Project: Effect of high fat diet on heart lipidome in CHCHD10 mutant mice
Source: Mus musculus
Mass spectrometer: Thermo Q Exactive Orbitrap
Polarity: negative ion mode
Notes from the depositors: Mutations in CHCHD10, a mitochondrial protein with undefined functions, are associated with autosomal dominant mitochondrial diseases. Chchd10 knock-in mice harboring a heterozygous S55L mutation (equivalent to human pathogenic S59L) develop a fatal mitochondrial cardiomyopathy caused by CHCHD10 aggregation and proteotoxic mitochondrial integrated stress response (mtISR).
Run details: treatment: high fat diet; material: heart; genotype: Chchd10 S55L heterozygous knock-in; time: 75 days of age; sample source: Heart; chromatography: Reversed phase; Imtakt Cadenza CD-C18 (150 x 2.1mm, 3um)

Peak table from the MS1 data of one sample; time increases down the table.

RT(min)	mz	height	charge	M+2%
6.51	586.2895	7.5e4	-	-
6.51	1078.6424	7.4e4	1	-
6.51	633.2685	6.6e4	-	-
6.51	1024.5940	6.1e4	-	-
6.51	706.2908	6.0e4	-	-
6.51	757.2878	5.4e4	-	-
6.51	283.1097	5.3e4	-	-
6.51	610.2029	5.2e4	-	-
6.53	993.6654	5.8e5	1	16
6.53	621.3127	5.6e5	1	-
6.53	447.0922	4.8e5	1	13
6.53	583.3153	4.7e5	1	-
6.53	401.0864	3.2e5	1	-
6.53	615.2955	2.7e5	1	-
6.53	543.2961	2.3e5	1	36
6.53	970.6774	1.9e5	-	-
6.53	626.2656	1.6e5	1	-
6.53	1054.6081	1.5e5	1	-
6.53	329.0469	1.3e5	-	-
6.53	619.2227	1.3e5	1	-
6.53	1061.6519	1.2e5	-	-
6.53	1002.5950	1.2e5	1	-
6.53	1071.5970	1.1e5	-	-
6.53	931.5803	9.3e4	-	-
6.53	1009.6409	9.1e4	-	-
6.53	1084.5970	8.7e4	-	-
6.53	1091.6422	8.6e4	1	-
6.53	288.2918	8.5e4	-	-
6.53	483.3250	7.5e4	-	-
6.53	485.0546	6.1e4	-	-
6.53	587.2639	5.4e4	-	-
6.53	485.6130	5.1e4	-	-
6.55	592.3621	6.4e5	1	-
6.55	563.2721	6.2e5	1	-
6.55	957.5938	5.3e5	1	21
6.55	576.2714	2.5e5	1	-
6.55	536.2529	1.3e5	-	-
6.55	281.2482	1.1e5	1	-
6.55	963.6324	1.0e5	-	-
6.55	682.2558	1.0e5	-	-
6.55	999.6422	9.9e4	-	-
6.55	1566.9645	8.7e4	-	-
6.55	676.2395	8.6e4	-	-
6.55	1047.5662	6.7e4	-	-
6.55	580.2193	6.2e4	-	-
6.55	306.0765	5.4e4	-	-
6.55	1018.5567	4.9e4	-	-
6.57	614.2689	3.2e5	1	-
6.57	979.5771	2.5e5	1	19
6.57	608.2525	2.2e5	1	-
6.57	562.2549	2.0e5	-	-
6.57	598.2531	1.7e5	-	-
6.57	1366.9787	1.5e5	-	-
6.57	504.3097	1.4e5	1	-
6.57	631.2606	1.0e5	-	-
6.57	578.2188	8.0e4	-	-
6.57	548.3340	7.0e4	-	-
6.57	221.1545	6.3e4	-	-
6.57	579.2460	6.1e4	-	-
6.57	690.0048	5.4e4	-	-
6.57	666.2412	5.1e4	-	-
6.57	985.6148	5.0e4	-	-
6.58	1107.6468	3.4e5	1	17
6.58	1085.6648	2.1e5	1	-
6.58	957.6337	7.8e4	-	-
6.58	650.9500	5.7e4	-	-
6.60	1100.6030	3.4e5	1	20
6.60	1078.6170	2.1e5	1	-
6.60	395.2565	1.1e5	-	-
6.60	1175.6333	9.0e4	-	-
6.60	1116.5762	7.7e4	-	-
6.60	700.2736	7.3e4	-	-
6.60	1237.6012	6.5e4	-	-
6.60	514.3068	6.4e4	-	-
6.60	598.9287	5.2e4	-	-
6.60	663.2898	5.2e4	-	-
6.60	697.3567	5.0e4	-	-
6.62	1199.6482	6.2e5	1	23
6.62	1221.6299	3.3e5	1	29
6.62	231.9316	3.2e5	-	-
6.62	683.2821	2.7e5	-	-
6.62	594.3442	2.4e5	-	-
6.62	729.2790	2.4e5	1	-
6.62	657.2798	1.9e5	1	-
6.62	592.3252	1.9e5	1	-
6.62	464.3143	1.8e5	1	-
6.62	819.2572	9.2e4	-	-
6.62	1289.6159	7.8e4	1	-
6.62	576.3077	5.9e4	-	-
6.62	643.2860	5.7e4	-	-
6.62	1168.5911	5.5e4	1	-
6.62	599.7002	5.3e4	-	-
6.64	684.2988	5.5e5	1	11
6.64	735.2958	4.8e5	1	9
6.64	698.2392	2.2e5	1	20
6.64	511.3045	1.5e5	1	-
6.64	751.2690	1.2e5	-	-
6.64	787.2677	1.1e5	1	-
6.64	694.2430	1.0e5	-	-
6.64	248.9217	9.0e4	-	-
6.64	766.2269	8.8e4	1	-
6.64	725.2664	7.9e4	-	-
6.64	701.2457	7.5e4	-	-
6.64	769.2341	6.1e4	-	-
6.64	942.1022	6.0e4	-	-
6.64	697.2894	5.8e4	-	-
6.64	746.2689	5.6e4	-	-
6.64	688.2093	5.4e4	-	-
6.64	645.3356	5.1e4	-	-
6.66	719.2798	2.5e5	1	-
6.66	803.2834	1.2e5	1	-
6.66	752.2865	1.1e5	-	-
6.66	797.2661	1.1e5	-	-
6.66	557.3631	8.9e4	1	-
6.66	1124.6274	7.9e4	-	-
6.68	595.3195	3.8e5	1	9
6.68	871.2703	5.7e4	-	-
6.70	681.2970	3.6e5	1	-
6.70	671.2678	2.0e5	1	34
6.70	609.2776	5.8e4	-	-
6.72	459.2946	6.8e4	1	-
6.74	537.3202	6.3e4	-	-
6.76	550.3519	2.4e5	1	6
6.76	548.3025	1.5e5	1	10
6.76	475.2462	9.1e4	1	-
6.76	458.2563	7.4e4	1	-
6.78	526.3520	5.2e5	1	5
6.78	504.3101	2.9e5	1	-
6.78	689.3236	9.2e4	-	-
6.78	571.3374	5.9e4	1	-
6.80	690.3248	7.8e4	1	-
6.86	620.3592	1.8e5	1	5
6.86	593.3410	6.5e4	-	-
6.88	580.3623	6.3e4	1	-
6.90	552.3678	2.4e5	1	-
6.90	566.2418	1.6e5	1	-
6.90	640.2468	1.4e5	1	-
6.90	624.2302	6.2e4	-	-
6.90	537.2355	6.2e4	-	-
6.90	918.9906	5.8e4	-	-
6.90	562.2301	5.6e4	1	45
6.90	577.2122	5.0e4	-	-
6.92	521.2617	4.5e5	1	5
6.92	572.2589	3.3e5	1	-
6.92	873.5753	1.9e5	1	-
6.92	534.2612	1.8e5	1	-
6.92	895.5571	1.5e5	1	13
6.92	556.2435	1.5e5	1	-
6.92	494.2426	1.3e5	1	34
6.92	579.2922	1.2e5	1	-
6.92	520.2454	1.2e5	-	-
6.92	634.2292	9.7e4	1	-
6.92	588.2329	8.2e4	-	-
6.92	536.2086	5.8e4	-	-
6.92	596.2834	5.2e4	1	-
6.92	656.2199	5.1e4	-	-
6.94	589.2507	9.0e4	1	-
6.96	956.1217	5.8e4	1	-
7.00	283.2645	2.0e5	1	-
7.02	647.3513	2.3e5	1	8
7.02	472.3649	1.3e5	1	-
7.02	540.3526	7.3e4	1	-
7.04	574.3174	2.5e5	1	-
7.04	547.2989	6.0e4	-	-
7.06	466.2942	6.4e5	1	5
7.06	547.2782	2.3e5	1	-
7.06	598.2749	1.8e5	1	-
7.06	534.2820	8.2e4	1	-
7.06	520.2593	5.5e4	-	-
7.06	925.6074	4.9e4	1	-
7.08	530.2870	5.2e5	1	6
7.08	309.2803	3.5e5	1	-
7.08	498.3808	2.6e5	1	6
7.08	438.3003	1.6e5	1	-
7.08	566.3686	1.1e5	1	-
7.08	560.2772	9.5e4	1	-
7.08	582.2594	7.8e4	1	-
7.08	592.2584	7.8e4	1	-
7.08	666.2629	6.6e4	1	-
7.08	546.2611	6.2e4	-	-
7.08	615.2665	5.6e4	1	-
7.16	271.2283	3.7e5	1	-
7.18	636.3509	2.7e5	1	6
7.18	585.3529	1.6e5	1	-
7.18	704.3383	9.5e4	1	-
7.18	558.3341	6.7e4	1	36
7.18	508.3415	6.7e4	-	-
7.18	653.3421	5.0e4	1	-
7.20	464.3163	1.2e5	1	-
7.20	620.3353	6.0e4	-	-
7.22	550.3179	4.2e5	1	5
7.22	523.2986	1.4e5	-	-
7.22	487.3221	6.7e4	1	-
7.22	525.2946	5.2e4	1	-
7.24	533.3275	5.8e4	1	-
7.28	594.3791	9.9e4	1	-
7.28	437.2683	6.4e4	1	-
7.28	613.3369	5.9e4	1	-
7.33	626.3491	1.5e5	1	-
7.33	516.3912	6.4e4	1	-
